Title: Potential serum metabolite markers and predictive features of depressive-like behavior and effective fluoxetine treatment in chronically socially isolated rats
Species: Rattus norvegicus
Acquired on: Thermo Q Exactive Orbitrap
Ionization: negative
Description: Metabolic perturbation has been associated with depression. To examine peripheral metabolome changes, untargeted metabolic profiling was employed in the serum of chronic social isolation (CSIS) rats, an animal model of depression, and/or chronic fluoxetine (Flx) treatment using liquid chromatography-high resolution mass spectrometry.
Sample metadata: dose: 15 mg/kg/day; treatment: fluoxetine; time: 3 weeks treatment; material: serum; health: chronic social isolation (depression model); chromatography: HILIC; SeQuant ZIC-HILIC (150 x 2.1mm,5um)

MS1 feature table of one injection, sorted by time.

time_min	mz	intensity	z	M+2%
0.32	119.9483	2.0e5	-	-
0.38	89.0280	3.6e4	-	-
0.44	134.8960	2.1e5	-	-
0.44	92.9288	8.7e4	-	-
0.50	138.0321	3.1e4	-	-
0.50	93.0102	3.0e4	-	-
0.56	89.0158	7.9e3	-	-
0.85	96.9598	2.3e5	-	-
0.91	110.9772	4.8e5	-	-
0.91	121.0109	2.3e5	-	-
0.91	61.9862	1.3e4	-	-
0.96	345.0510	5.9e5	-	-
0.96	162.9835	2.6e5	-	-
0.96	161.0159	2.1e5	-	-
0.96	283.1550	2.0e5	-	-
0.96	141.0169	1.2e5	-	-
0.96	161.0136	8.0e4	-	-
0.96	160.9685	3.9e4	-	-
1.02	132.8691	5.5e5	-	-
1.02	144.0467	5.5e5	-	-
1.02	87.0094	4.6e5	-	-
1.02	86.0002	4.3e5	-	-
1.02	145.0520	4.1e5	-	-
1.02	231.9320	3.7e5	-	-
1.02	199.1346	3.4e5	-	-
1.02	435.2748	2.9e5	-	-
1.02	134.8664	2.8e5	-	-
1.02	257.1761	2.6e5	-	-
1.02	138.0209	2.6e5	-	-
1.02	121.0309	2.1e5	-	-
1.02	255.1604	2.0e5	-	-
1.02	477.3226	9.1e4	-	-
1.02	194.0829	8.7e4	-	-
1.02	161.0465	8.0e4	-	-
1.02	79.9550	7.3e4	-	-
1.02	155.0725	6.8e4	-	-
1.02	178.8814	6.6e4	-	-
1.02	139.1140	5.8e4	-	-
1.07	103.0409	5.5e5	-	-
1.07	885.5497	4.0e5	1	-
